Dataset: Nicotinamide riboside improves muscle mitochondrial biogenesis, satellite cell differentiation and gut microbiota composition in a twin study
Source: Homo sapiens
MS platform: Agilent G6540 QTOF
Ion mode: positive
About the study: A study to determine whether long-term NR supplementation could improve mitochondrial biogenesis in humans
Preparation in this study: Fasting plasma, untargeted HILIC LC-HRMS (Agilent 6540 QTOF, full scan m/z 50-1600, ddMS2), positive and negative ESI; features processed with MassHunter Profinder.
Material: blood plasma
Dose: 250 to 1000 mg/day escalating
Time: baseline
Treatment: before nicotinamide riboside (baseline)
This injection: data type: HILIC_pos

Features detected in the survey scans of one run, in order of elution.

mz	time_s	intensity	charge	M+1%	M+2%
840.838	283	4.8e2	-	-	-
1044.801	283	4.4e2	-	-	-
1009.304	283	4.2e2	-	-	-
304.100	284	1.6e3	-	-	-
487.357	284	1.0e3	-	-	-
736.860	284	5.9e2	-	-	-
65.606	284	5.2e2	-	-	-
668.872	284	4.2e2	-	-	-
976.813	284	4.1e2	-	-	-
160.036	284	4.0e2	-	-	-
1111.786	284	1.1e3	-	-	-
413.322	284	7.2e2	-	-	-
457.348	284	6.5e2	-	-	-
54.924	284	5.4e2	-	-	-
473.341	284	5.1e2	-	-	-
89.288	284	4.9e2	-	-	-
501.373	284	4.5e2	-	-	-
65.019	285	1.3e3	-	-	-
499.901	285	1.0e3	1	31	-
839.836	285	8.9e2	-	-	-
413.319	285	7.2e2	-	-	-
369.297	285	6.3e2	-	-	-
60.167	285	4.0e2	-	-	-
399.307	285	1.5e3	-	-	-
1179.773	285	9.7e2	-	-	-
907.825	285	8.2e2	1	56	-
531.386	285	5.3e2	-	-	-
1587.190	285	5.1e2	2	134	-
1416.726	286	1.2e3	-	-	-
1280.752	286	1.2e3	-	-	-
429.318	286	6.4e2	-	-	-
1349.241	286	6.4e2	-	-	-
1111.283	286	5.5e2	-	-	-
1485.214	286	5.3e2	-	-	-
1008.803	287	1.5e3	-	-	-
1076.793	287	1.4e3	-	-	-
940.816	287	1.3e3	-	-	-
217.105	287	1.1e3	-	-	-
1552.700	287	1.1e3	-	-	-
1451.218	287	8.5e2	-	-	-
